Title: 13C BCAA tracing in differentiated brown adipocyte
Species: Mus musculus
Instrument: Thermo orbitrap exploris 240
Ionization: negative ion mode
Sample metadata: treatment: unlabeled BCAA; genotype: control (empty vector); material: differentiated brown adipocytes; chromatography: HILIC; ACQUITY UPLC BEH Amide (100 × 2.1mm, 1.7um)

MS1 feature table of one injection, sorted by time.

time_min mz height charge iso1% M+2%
2.28 143.9915 2.1e5 - - -
2.28 364.9827 1.4e5 - - -
2.28 271.9487 1.1e5 - - -
2.28 111.9473 9.8e4 - - -
2.28 373.0208 9.6e4 - - -
2.28 198.9804 9.0e4 - - -
2.28 230.9526 8.7e4 - - -
2.30 255.9746 7.3e5 - - -
2.30 235.0824 3.1e5 - - -
2.30 285.0983 8.3e4 - - -
2.31 202.0861 5.4e5 - - -
2.31 202.0882 2.6e5 - - -
2.31 270.0732 1.8e5 - - -
2.31 340.9516 1.3e5 - - -
2.31 202.0931 1.0e5 - - -
2.31 289.0929 9.2e4 - - -
2.31 109.9421 9.1e4 - - -
2.33 407.1095 8.6e5 1 24 -
2.33 261.0382 5.7e5 - - -
2.33 191.0133 4.0e5 - - -
2.33 371.0858 1.0e5 - - -
2.33 357.1188 1.0e5 - - -
2.34 381.0590 9.0e4 - - -
2.35 351.0500 2.5e5 - - -
2.35 236.9937 2.1e5 - - -
2.35 300.0809 1.6e5 - - -
2.35 328.1253 1.6e5 - - -
2.35 393.1302 1.5e5 1 29 -
2.35 271.0592 1.4e5 - - -
2.35 298.0783 1.2e5 - - -
2.35 387.1659 1.2e5 - - -
2.37 271.0825 2.9e5 - - -
2.37 204.0359 2.4e5 - - -
2.37 185.0223 2.2e5 - - -
2.37 180.9852 1.4e5 - - -
2.37 317.0994 1.1e5 - - -
2.37 186.0773 8.3e4 - - -
2.38 239.9702 1.5e5 - - -
2.38 255.0472 1.5e5 - - -
2.38 228.0283 1.3e5 - - -
2.38 212.0413 1.1e5 - - -
2.38 187.0193 7.9e4 - - -
2.40 323.0540 3.3e5 - - -
2.40 219.0065 2.9e5 - - -
2.40 366.0610 1.3e5 - - -
2.41 299.0775 1.1e6 - - -
2.41 163.0400 2.2e5 - - -
2.41 182.9887 2.0e5 - - -
2.41 219.9897 1.8e5 - - -
2.41 282.0056 1.6e5 - - -
2.42 206.0071 6.3e5 1 12 -
2.42 178.9882 4.4e5 - - -
2.44 170.9943 3.0e5 - - -
2.44 79.9573 2.7e5 - - -
2.44 259.0645 2.0e5 - - -
2.44 193.0719 1.2e5 - - -
2.45 281.0223 1.7e5 - - -
2.45 347.0510 1.1e5 - - -
2.45 221.9810 9.5e4 - - -
2.46 116.9286 9.0e5 - - -
2.46 121.0269 2.6e5 - - -
2.46 121.0323 2.4e5 - - -
2.46 285.0359 1.6e5 - - -
2.46 205.0289 1.1e5 - - -
2.46 97.0407 8.3e4 - - -
2.48 94.9808 5.4e5 - - -
2.48 217.0175 4.1e5 - - -
2.48 265.0114 2.6e5 - - -
2.48 286.0934 8.8e4 - - -
2.49 181.0004 2.6e5 - - -
2.49 167.9972 8.4e4 - - -
2.50 211.0282 1.4e5 - - -
2.50 213.0771 1.3e5 - - -
2.53 225.0980 1.8e5 - - -
2.53 161.9137 1.3e5 - - -
2.53 253.0931 1.3e5 - - -
2.53 121.0334 1.1e5 - - -
2.55 231.0276 1.1e6 1 12 -
2.55 169.0118 9.6e5 - - -
2.55 247.0015 1.5e5 - - -
2.55 270.0885 1.0e5 - - -
2.56 341.0250 1.1e5 - - -
2.56 184.9380 9.2e4 - - -
2.57 122.0330 9.6e5 - - -
2.57 165.0193 7.0e5 - - -
2.57 202.0680 1.6e5 - - -
2.57 305.1720 1.1e5 - - -
2.59 401.2403 1.7e5 - - -
2.59 162.9399 1.6e5 - - -
2.59 348.9897 9.3e4 - - -
2.59 201.9063 8.6e4 - - -
2.59 135.0664 8.3e4 - - -
2.60 193.0256 1.6e5 - - -
2.60 187.9605 1.6e5 - - -
2.60 399.0306 1.5e5 - - -
2.60 340.0104 1.1e5 - - -
2.60 319.0761 1.0e5 - - -
2.60 315.0837 9.4e4 - - -
2.60 341.0404 8.9e4 - - -
2.60 202.9774 8.8e4 - - -
